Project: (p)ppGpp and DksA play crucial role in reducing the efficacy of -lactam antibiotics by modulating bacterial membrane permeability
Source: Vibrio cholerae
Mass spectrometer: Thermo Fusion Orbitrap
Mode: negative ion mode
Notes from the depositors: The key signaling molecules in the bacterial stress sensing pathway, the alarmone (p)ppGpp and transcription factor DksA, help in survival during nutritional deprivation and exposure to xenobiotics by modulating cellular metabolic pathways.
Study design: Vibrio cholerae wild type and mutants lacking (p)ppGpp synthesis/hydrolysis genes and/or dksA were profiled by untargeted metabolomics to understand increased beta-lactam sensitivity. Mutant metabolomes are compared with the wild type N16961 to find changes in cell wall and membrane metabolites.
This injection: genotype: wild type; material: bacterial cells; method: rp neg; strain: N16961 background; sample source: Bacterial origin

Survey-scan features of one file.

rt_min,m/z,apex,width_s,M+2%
0.05,305.8608,3.6e4,6,-
0.05,104.9279,2.9e4,10,-
0.05,100.9533,2.2e4,8,-
0.05,219.9312,1.7e4,10,-
0.05,334.8804,1.4e4,26,-
0.08,362.8755,3.3e4,33,-
0.08,408.8232,2.7e4,17,-
0.11,186.9340,1.0e4,30,-
0.11,307.8669,7.3e3,5,-
0.11,620.7647,5.3e3,16,-
0.14,103.0035,5.7e3,25,-
0.14,557.8115,5.1e3,16,-
0.17,464.8023,4.3e3,18,-
0.20,91.0142,1.6e4,27,-
0.20,592.7305,5.4e3,16,-
0.20,112.0038,4.0e3,11,-
0.20,193.0354,3.9e3,18,-
0.20,401.8524,3.1e3,11,-
0.23,540.8213,1.4e4,22,-
0.23,337.8625,9.5e3,14,-
0.23,196.9436,6.2e3,12,-
0.23,342.8774,5.6e3,21,-
0.23,158.8466,4.8e3,21,-
0.23,249.9423,3.9e3,25,-
0.23,488.8078,2.9e3,11,-
0.26,327.9069,5.2e3,16,-
0.26,377.0055,5.1e3,11,-
0.29,394.8909,2.7e4,25,-
0.29,147.9628,4.8e3,27,-
0.29,114.0195,4.5e3,27,-
0.29,608.8089,4.4e3,12,-
0.29,542.8219,4.4e3,12,-
0.29,177.9130,4.0e3,23,-
0.29,213.8831,3.9e3,12,-
0.29,263.9555,3.1e3,14,-
0.32,136.8617,9.0e3,21,-
0.32,137.0355,5.0e3,25,-
0.32,326.9088,3.3e3,12,-
0.32,410.8649,2.6e3,9,-
0.35,90.9952,1.2e4,19,-
0.35,161.8849,8.4e3,7,-
0.35,234.7615,5.0e3,9,-
0.35,230.7664,4.7e3,9,-
0.35,130.9924,4.2e3,14,-
0.35,88.0120,4.0e3,25,-
0.35,246.9654,4.0e3,14,-
0.35,168.9489,3.5e3,23,-
0.35,350.8673,3.2e3,7,-
0.38,262.9119,8.7e3,21,-
0.38,211.9145,8.5e3,25,-
0.38,90.7735,4.2e3,16,-
0.38,366.8701,3.1e3,14,-
0.38,138.8914,2.7e3,9,-
0.41,226.9093,2.2e4,16,-
0.41,232.7642,8.7e3,11,-
0.41,311.8521,7.6e3,12,-
0.41,384.8622,5.4e3,25,-
0.41,162.9822,4.6e3,12,-
0.41,392.8339,3.2e3,16,-
0.41,308.8572,3.1e3,19,-
0.44,228.9603,2.1e4,25,-
0.44,260.9165,2.1e4,27,-
0.44,90.9931,1.8e4,11,-
0.44,335.8912,1.3e4,12,-
0.44,182.9000,9.2e3,18,-
0.44,443.8310,7.5e3,27,-
0.44,216.8803,7.2e3,11,-
0.44,416.8469,6.9e3,14,-
0.44,303.8962,6.5e3,27,-
0.44,678.0960,5.7e3,21,-
0.44,455.7869,5.5e3,12,-
0.44,523.7744,5.4e3,9,-
0.44,340.8598,4.6e3,18,-
0.44,304.8695,3.9e3,7,-
0.44,94.9948,3.1e3,21,-
0.46,252.9164,2.9e4,12,-
0.46,209.9191,2.0e4,30,-
0.46,309.8565,2.0e4,12,-
0.46,245.8949,1.7e4,14,-
0.46,163.9413,1.4e4,12,-
0.46,90.9955,9.0e3,12,-
0.46,353.8961,8.9e3,14,-
0.46,307.8908,8.6e3,12,-
0.46,196.9219,7.8e3,27,-
0.46,230.9560,7.7e3,25,-
0.46,163.9134,7.0e3,14,-
0.46,197.8079,6.8e3,11,-
0.46,377.8440,5.9e3,12,-
0.46,152.9253,5.8e3,12,-
0.46,237.9077,5.1e3,9,-
0.46,208.9326,4.9e3,14,-
0.46,162.8933,4.3e3,18,-
0.46,193.9267,4.2e3,21,-
0.46,274.8590,4.1e3,9,-
0.46,117.9357,3.9e3,12,-
0.46,302.8990,3.8e3,11,-
0.49,233.9308,3.1e4,18,-
0.49,114.9339,2.5e4,12,-
0.49,265.8511,2.4e4,11,-
0.49,219.8454,2.2e4,11,-
0.49,257.9138,2.0e4,12,-
0.49,267.8482,1.9e4,11,-
0.49,348.8596,1.9e4,19,-
0.49,257.8193,1.6e4,7,-
0.49,118.9267,1.5e4,11,-
0.49,221.8426,1.5e4,11,-
0.49,99.9256,1.4e4,14,-
0.49,221.9469,1.3e4,14,-
0.49,224.9214,1.2e4,11,-
0.49,261.8512,1.2e4,9,-
0.49,209.8338,8.5e3,7,-
0.49,257.8567,7.5e3,14,-
0.49,101.9407,5.8e3,16,-
0.49,138.8600,5.4e3,25,-
0.49,324.8821,4.8e3,9,-
0.49,104.9288,4.4e3,28,-
0.49,124.0402,3.4e3,16,-
0.52,146.9612,3.2e4,9,-
0.52,306.9392,3.1e4,5,-
0.52,197.9024,2.9e4,9,-
0.52,229.8743,2.6e4,11,-
0.52,275.8799,2.4e4,9,-
0.52,135.9018,2.2e4,7,-
0.52,365.8842,2.1e4,9,-
0.52,227.8944,2.1e4,11,-
0.52,125.8730,1.5e4,5,-
0.52,321.8992,1.4e4,7,-
0.52,134.8945,1.3e4,5,-
0.52,322.8869,1.2e4,7,-
0.52,170.8331,1.2e4,5,-
0.52,277.8769,1.1e4,11,-
0.52,277.9044,9.5e3,9,-
0.52,265.8775,9.5e3,5,-
0.52,231.8714,9.4e3,11,-
0.52,210.9497,9.0e3,16,-
0.52,236.9266,8.7e3,14,-
0.52,187.8735,7.8e3,11,-
0.52,143.9354,7.4e3,12,-
0.55,119.9468,1.9e4,25,-
0.55,330.8995,9.5e3,11,-
0.67,274.8872,2.5e4,11,-
0.70,158.8466,2.2e4,18,-
0.70,110.9851,2.1e4,7,-
0.70,157.8625,2.0e4,7,-
0.70,98.9737,2.0e4,7,-
0.70,154.8686,2.0e4,5,-
0.70,252.9049,1.4e4,14,-
0.70,156.8656,1.4e4,5,-
0.73,358.0547,2.0e4,5,-
0.73,282.9628,1.7e4,7,-
0.73,211.0014,1.0e4,9,-
0.73,166.8331,8.3e3,18,-
0.76,385.0657,3.3e4,7,-
0.76,162.8422,2.5e4,9,-
0.76,164.8394,2.4e4,7,-
0.76,273.8741,2.4e4,12,-
0.76,196.8948,1.8e4,12,-
0.76,189.0881,1.3e4,14,-
0.76,587.0300,1.3e4,16,-
0.79,257.0070,2.9e4,25,-
0.79,161.0455,2.0e4,5,-
0.79,275.0176,1.9e4,9,-
0.79,207.0511,1.2e4,12,-
0.79,154.8985,1.1e4,12,-
0.79,343.9951,9.7e3,9,-
0.79,161.8423,9.3e3,23,-
0.79,156.8955,8.7e3,11,-
0.79,211.8742,8.2e3,11,-
0.79,186.8656,6.1e3,7,-
0.82,163.8468,3.5e4,18,-
0.82,574.0596,3.4e4,7,-
0.82,665.2150,3.3e4,7,-
0.82,386.0163,3.1e4,5,-
0.82,402.9951,2.8e4,27,-
0.82,445.0733,2.4e4,7,-
0.82,135.9018,2.3e4,83,-
0.82,616.0234,2.3e4,7,-
0.82,827.2683,2.2e4,5,-
0.82,455.1023,2.2e4,5,-
0.82,142.0509,2.0e4,7,-
0.82,213.0882,2.0e4,5,-
0.82,304.1153,1.6e4,7,-
0.82,203.8444,1.5e4,18,-
0.82,274.0683,1.5e4,7,-
0.82,177.8448,1.4e4,19,-
0.82,218.0671,1.3e4,7,-
0.82,272.0002,1.2e4,9,-
0.82,231.8634,1.2e4,11,-
0.82,556.0490,1.1e4,7,-
0.82,647.9609,9.9e3,7,-
0.82,465.9724,9.1e3,7,-
0.82,656.0422,8.9e3,9,-
0.82,658.9864,8.2e3,12,-
0.82,243.0277,7.2e3,11,-
0.82,351.9976,7.0e3,7,-
0.82,193.0354,5.2e3,23,-
0.85,161.8498,3.4e4,18,-
0.85,275.0887,3.3e4,9,-
0.85,125.8730,3.3e4,18,-
0.85,119.0348,2.9e4,14,-
